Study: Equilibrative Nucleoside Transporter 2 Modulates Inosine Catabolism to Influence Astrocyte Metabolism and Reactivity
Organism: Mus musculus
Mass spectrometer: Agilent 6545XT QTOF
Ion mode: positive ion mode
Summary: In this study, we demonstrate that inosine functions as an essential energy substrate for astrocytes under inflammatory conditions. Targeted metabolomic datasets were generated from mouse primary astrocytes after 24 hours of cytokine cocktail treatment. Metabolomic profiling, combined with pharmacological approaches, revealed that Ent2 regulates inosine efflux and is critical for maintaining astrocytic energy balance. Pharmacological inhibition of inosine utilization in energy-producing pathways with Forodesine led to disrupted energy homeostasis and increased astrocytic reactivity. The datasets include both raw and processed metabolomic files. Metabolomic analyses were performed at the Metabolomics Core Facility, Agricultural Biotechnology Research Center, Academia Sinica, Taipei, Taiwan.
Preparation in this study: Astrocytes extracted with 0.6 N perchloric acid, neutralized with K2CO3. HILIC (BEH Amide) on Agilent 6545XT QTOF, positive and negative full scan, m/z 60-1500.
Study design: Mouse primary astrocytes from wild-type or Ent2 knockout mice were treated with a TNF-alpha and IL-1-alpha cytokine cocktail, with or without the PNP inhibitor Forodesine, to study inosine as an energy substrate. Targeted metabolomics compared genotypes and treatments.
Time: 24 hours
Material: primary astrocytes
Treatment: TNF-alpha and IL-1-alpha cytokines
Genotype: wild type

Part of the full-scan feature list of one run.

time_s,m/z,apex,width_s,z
423,124.076,4.1e2,3,-
423,427.376,3.5e2,8,-
423,113.114,2.8e2,9,-
423,160.901,1.2e3,106,-
423,180.998,4.1e2,20,-
424,111.080,5.9e2,30,-
424,725.004,3.8e2,4,3
425,130.141,6.1e2,69,-
425,158.118,3.9e2,8,-
426,429.239,2.9e2,9,-
427,790.156,3.4e2,6,-
427,96.080,1.1e3,209,-
428,239.114,4.4e2,12,-
428,789.974,3.7e2,7,-
428,107.086,3.1e2,11,-
428,123.055,2.7e2,4,-
429,90.110,3.2e2,9,-
429,165.054,3.2e2,5,-
432,203.222,1.1e3,60,-
432,109.064,4.6e2,8,-
432,156.139,3.6e2,5,-
433,726.650,7.2e2,5,-
433,125.071,3.8e2,33,-
433,195.138,3.2e2,4,-
433,726.364,8.6e2,5,-
433,847.256,6.2e2,4,3
433,1016.907,4.0e2,3,-
433,107.086,3.6e2,12,-
434,726.508,8.9e2,3,-
434,726.220,8.6e2,5,-
434,726.075,4.8e2,5,-
434,726.794,4.8e2,4,-
434,1016.505,3.7e2,3,-
434,119.087,3.4e2,21,-
434,847.423,5.6e2,4,-
434,635.692,5.4e2,4,-
434,1016.302,4.5e2,2,-
434,1016.705,4.0e2,2,-
435,159.168,9.5e2,149,-
435,195.122,3.6e2,7,-
435,183.101,3.0e2,14,-
435,202.179,5.6e2,30,-
435,113.115,3.8e2,5,-
436,172.181,3.7e2,71,-
436,437.302,2.6e2,5,-
438,232.165,3.5e2,4,-
439,123.055,3.7e2,15,-
440,299.207,6.5e2,9,-
440,115.076,3.9e2,29,-
441,195.138,3.0e2,5,-
442,111.080,6.0e2,29,-
442,112.076,3.4e2,5,-
442,132.077,3.1e2,14,-
443,155.070,5.0e2,116,-
443,109.064,4.5e2,20,-
443,143.117,3.2e2,8,-
443,176.875,3.1e2,4,-
443,108.044,2.5e2,6,-
444,129.102,4.9e2,23,-
444,137.097,3.3e2,2,-
444,157.169,3.3e2,10,-
444,266.864,2.3e2,4,-
445,437.096,5.2e2,80,-
445,84.045,4.4e2,25,-
446,251.982,3.3e2,6,-
446,165.054,3.0e2,4,-
446,618.325,5.4e2,4,-
447,706.227,1.0e3,4,-
447,618.200,6.6e2,4,-
447,987.911,6.5e2,2,-
447,706.513,6.3e2,3,-
447,425.362,4.3e2,32,-
447,706.084,1.3e3,3,-
447,705.940,9.0e2,4,-
447,823.429,8.6e2,3,3
447,706.369,8.3e2,4,-
447,988.110,6.8e2,4,-
447,988.312,6.7e2,3,-
447,124.086,3.0e2,11,-
447,823.260,2.8e2,3,-
448,618.074,1.1e3,3,-
448,617.949,1.1e3,3,-
448,823.594,1.1e3,4,-
448,617.823,9.1e2,4,-
448,823.929,7.0e2,4,-
448,988.512,4.8e2,3,-
448,617.697,4.4e2,2,-
448,95.060,3.1e2,6,-
448,182.081,4.1e2,17,-
448,705.796,3.5e2,2,-
449,79.054,4.6e2,56,-
449,205.035,3.0e2,6,-
450,130.086,2.9e2,7,-
450,250.987,4.0e2,52,-
451,195.138,3.5e2,11,-
451,180.904,3.3e2,6,-
452,125.071,4.0e2,7,-
453,108.080,4.3e2,30,-
453,107.085,3.7e2,8,-
453,195.122,2.9e2,9,-
454,251.981,3.0e2,2,-
454,427.377,2.7e2,6,-
455,413.265,2.7e2,5,-
455,113.060,4.5e2,41,-
455,124.076,3.6e2,6,-
456,210.196,3.6e2,28,-
456,205.035,4.6e2,11,-
457,624.193,1.4e3,5,-
457,831.419,8.4e2,3,1
457,1005.494,5.9e2,3,-
457,715.214,5.3e2,2,-
457,716.073,4.9e2,5,-
457,715.930,4.9e2,3,-
457,834.748,4.9e2,3,2
457,626.815,4.3e2,4,-
457,727.223,3.8e2,3,-
457,1009.697,3.6e2,3,-
457,391.284,3.5e2,8,-
457,997.499,1.5e3,3,-
457,713.504,1.4e3,4,-
457,1241.374,1.3e3,3,2
457,1001.294,1.2e3,3,1
457,624.317,1.2e3,5,-
457,721.361,1.2e3,3,-
457,841.251,1.1e3,2,-
457,715.500,1.1e3,2,1
457,858.247,1.1e3,2,3
457,1001.496,1.1e3,3,1
457,736.071,9.8e2,3,-
457,721.503,9.7e2,3,-
457,1000.894,8.7e2,3,1
457,715.643,7.9e2,4,-
457,1030.094,7.8e2,2,-
457,1029.893,7.6e2,3,-
457,735.928,7.4e2,3,-
457,1030.294,7.2e2,3,-
457,1005.696,7.0e2,3,-
457,716.215,7.0e2,3,-
457,1001.695,7.0e2,3,1
457,834.412,6.6e2,3,2
457,623.815,6.5e2,3,-
457,1029.694,6.2e2,3,1
457,724.646,6.1e2,4,-
457,1014.300,6.0e2,3,-
457,724.933,6.0e2,2,-
457,735.785,5.8e2,3,-
457,1013.696,5.7e2,2,1
457,1005.292,5.6e2,3,-
457,736.214,5.5e2,3,-
457,724.360,5.4e2,3,-
457,862.582,5.4e2,2,-
457,716.360,5.2e2,4,-
457,858.078,5.2e2,2,3
457,736.357,5.1e2,2,-
457,730.794,5.1e2,3,-
457,1241.124,5.0e2,2,-
457,1030.493,4.8e2,2,-
457,1006.096,4.8e2,2,-
457,721.646,4.8e2,2,-
457,862.749,4.7e2,2,-
457,624.567,4.5e2,4,-
457,747.209,4.5e2,2,-
457,1247.371,4.2e2,2,-
457,1009.299,4.0e2,3,-
457,1035.093,3.9e2,2,-
457,718.500,3.7e2,2,-
457,837.914,3.7e2,2,3
457,1000.695,3.5e2,3,-
457,857.573,3.0e2,3,-
457,138.951,2.9e2,5,-
458,721.218,1.5e3,4,-
458,841.085,8.2e2,3,3
458,713.647,8.0e2,4,-
458,621.946,8.0e2,4,-
458,712.788,7.7e2,5,1
458,720.930,7.6e2,4,-
458,724.790,7.1e2,2,-
458,1013.897,5.6e2,3,-
458,838.082,5.5e2,2,-
458,1009.098,5.3e2,2,-
458,834.246,5.1e2,3,3
458,1013.496,5.1e2,3,1
458,1014.097,5.1e2,3,-
458,1005.896,5.1e2,3,-
458,835.417,4.9e2,2,-
458,1013.294,4.7e2,2,-
458,844.915,4.4e2,3,3
458,1247.122,3.9e2,2,-
458,747.066,3.7e2,2,-
458,1013.096,3.4e2,3,-
458,156.961,3.1e2,3,-
458,869.918,2.6e2,2,-
458,623.941,1.3e3,4,2
458,724.504,6.4e2,3,-
458,841.586,5.1e2,2,-
458,844.748,4.9e2,3,3
458,727.080,3.0e2,3,-
459,715.356,8.1e2,4,-
459,375.097,3.7e2,63,-
459,235.060,3.5e2,8,-
460,137.097,3.6e2,7,-
460,216.226,1.4e3,175,-
460,119.087,4.0e2,67,-
460,427.376,3.1e2,4,-
461,55.054,4.4e2,41,-
461,223.044,2.4e2,3,-
462,73.085,3.8e2,20,-
462,99.099,3.8e2,29,-
462,107.086,3.6e2,11,-
462,229.155,3.5e2,6,-
463,140.126,4.3e2,66,-
463,182.081,3.3e2,22,-
463,121.040,3.0e2,4,-
463,447.344,2.8e2,6,-
464,996.902,4.6e2,4,-
464,115.076,3.0e2,11,-
464,712.506,1.4e3,4,-
464,830.754,1.0e3,4,-
464,712.649,9.7e2,4,-
464,831.090,6.4e2,3,-
464,623.318,6.2e2,3,-
464,830.586,6.1e2,3,3
464,711.932,5.3e2,3,-
464,623.445,5.3e2,3,-
464,623.568,4.6e2,3,-
464,996.702,3.8e2,2,-
465,712.076,1.1e3,4,-
465,623.193,5.0e2,3,-
465,84.045,4.4e2,33,-
465,195.137,3.2e2,6,-
465,105.953,2.9e2,6,-
466,247.184,3.0e2,4,-
466,139.095,2.7e2,5,-
467,129.102,3.9e2,47,-
467,183.102,3.0e2,3,-
469,125.071,3.6e2,33,-
469,95.060,3.0e2,6,-
469,447.344,2.4e2,6,-
470,147.169,3.8e2,20,-
470,165.054,3.2e2,2,-
471,115.076,3.2e2,5,-
472,132.076,2.8e2,4,-
472,94.065,2.6e2,3,-
473,112.076,3.7e2,9,-
473,156.961,3.7e2,7,-
473,251.982,3.6e2,21,-
474,413.264,3.4e2,9,-
474,425.362,3.6e2,29,-
475,108.080,4.3e2,32,-
475,123.055,3.4e2,5,-
475,195.122,3.1e2,15,-
476,954.744,3.4e2,4,-
476,157.169,2.9e2,4,-
476,101.060,4.2e2,74,-
476,195.138,3.9e2,16,-
478,121.040,3.4e2,12,-
478,142.122,2.9e2,9,-
478,183.102,2.8e2,6,-
479,780.067,4.4e2,6,-
479,115.076,3.6e2,10,-
481,1071.585,7.1e2,26,-
481,136.062,4.6e2,92,-
481,716.559,3.4e2,12,-
481,391.284,2.9e2,16,-
482,1071.335,6.3e2,20,-
483,952.187,6.8e2,21,-
483,155.070,4.5e2,17,-
483,716.475,3.5e2,5,-
483,320.872,2.7e2,3,-
483,1071.460,6.9e2,24,-
483,124.076,4.0e2,18,-
483,156.139,3.8e2,13,-
483,210.196,3.4e2,3,-
483,94.064,3.1e2,5,-
483,156.961,3.0e2,9,-
483,147.169,2.9e2,10,-
484,955.076,7.5e2,22,-
484,781.518,7.1e2,19,-
484,154.086,2.7e2,4,-
484,714.643,1.4e3,20,-
484,857.571,1.0e3,16,-
484,714.476,7.4e2,31,-
484,1071.209,3.7e2,17,2
484,859.468,3.5e2,6,-
485,779.884,1.2e3,13,-
485,122.096,4.7e2,178,-
485,781.336,3.7e2,9,-
485,714.728,1.3e3,18,-
485,714.560,1.3e3,17,-
485,857.370,1.1e3,19,-
485,955.410,4.5e2,16,-
486,857.269,9.0e2,17,-
486,182.081,2.9e2,7,-
487,954.964,8.3e2,22,-
487,953.078,7.3e2,22,-
487,781.608,5.9e2,13,-
487,715.060,4.7e2,13,-
487,79.054,4.7e2,42,-
487,859.668,4.6e2,4,-
487,121.064,3.2e2,4,-
487,859.768,3.2e2,3,-
487,137.096,2.9e2,5,-
487,714.811,1.3e3,18,-
487,952.966,1.1e3,20,-
487,857.671,8.0e2,13,-
487,1071.835,4.6e2,22,-
487,100.076,4.5e2,39,-
487,116.071,4.5e2,38,-
487,123.117,3.0e2,6,-
488,952.299,1.2e3,23,-
488,955.187,7.6e2,17,-
488,857.770,5.3e2,23,-
488,859.567,4.5e2,4,-
488,857.871,2.8e2,3,-
488,113.060,5.1e2,127,-
488,73.085,3.9e2,11,-
489,121.040,3.3e2,2,-
489,714.977,7.8e2,15,-
489,779.245,6.4e2,22,-
489,111.080,5.9e2,31,-
489,953.190,4.7e2,9,-
489,819.149,3.8e2,6,-
489,195.122,3.4e2,7,-
489,413.264,2.9e2,4,-
490,781.426,6.5e2,16,-
490,857.070,3.2e2,5,-
490,172.181,2.6e2,5,-
490,779.338,1.1e3,23,-
490,714.894,8.9e2,16,-
490,954.742,4.9e2,16,-
490,210.196,3.1e2,4,-
490,108.044,2.6e2,5,-
491,954.853,7.2e2,17,-
491,857.170,5.7e2,26,-
491,1074.330,3.0e2,6,-
491,819.047,5.1e2,6,-
491,156.140,3.5e2,3,-
491,781.879,3.4e2,8,-
492,779.976,8.2e2,9,-
492,909.939,4.8e2,7,-
492,909.829,3.7e2,6,3
492,152.070,4.4e2,49,-
492,659.747,3.9e2,10,-
492,910.052,3.7e2,7,-
492,170.118,3.3e2,3,-
492,105.954,2.8e2,7,-
493,123.055,3.0e2,9,-
493,857.470,1.1e3,22,-
493,781.700,6.7e2,22,-
493,115.076,4.8e2,20,-
494,391.283,2.8e2,5,-
494,99.099,3.9e2,5,-
494,953.190,3.4e2,4,-
494,114.092,3.3e2,4,-
495,200.094,7.1e2,5,-
495,315.239,5.2e2,12,-
495,955.298,5.0e2,26,-
495,413.265,3.4e2,5,-
495,121.040,3.2e2,3,-
496,250.987,4.5e2,63,-
496,125.071,3.8e2,3,-
496,183.102,3.6e2,15,-
496,85.065,3.2e2,5,-
497,124.076,3.7e2,8,-
497,156.139,3.7e2,3,-
497,337.141,3.3e2,4,-
497,169.133,2.2e2,2,-
498,108.080,3.8e2,10,-
499,73.085,3.5e2,7,-
500,826.768,6.3e2,12,-
500,826.936,5.4e2,17,-
500,827.101,4.3e2,11,-
500,991.920,7.1e2,12,2
500,902.291,2.7e2,2,-
501,992.020,1.1e3,6,-
501,902.201,5.2e2,10,-
501,763.402,5.2e2,10,-
501,763.325,5.1e2,12,-
502,902.020,7.5e2,11,-
502,763.557,3.8e2,6,-
502,826.852,6.6e2,9,-
502,81.913,6.4e2,370,-
502,107.086,3.2e2,3,-
503,901.747,5.6e2,8,-
503,827.187,3.8e2,4,-
503,708.947,3.7e2,2,-
503,992.221,6.7e2,11,-
503,992.120,6.3e2,16,-
503,709.090,5.5e2,6,-
503,251.982,3.7e2,38,-
503,165.054,2.6e2,5,-
504,902.110,8.6e2,11,-
504,763.251,5.1e2,7,-
504,901.929,6.9e2,11,-
504,763.480,6.0e2,9,-
504,109.065,4.3e2,11,-
504,708.875,4.3e2,9,-
505,210.196,3.6e2,25,-
506,112.076,3.9e2,30,-
506,195.122,3.2e2,2,-
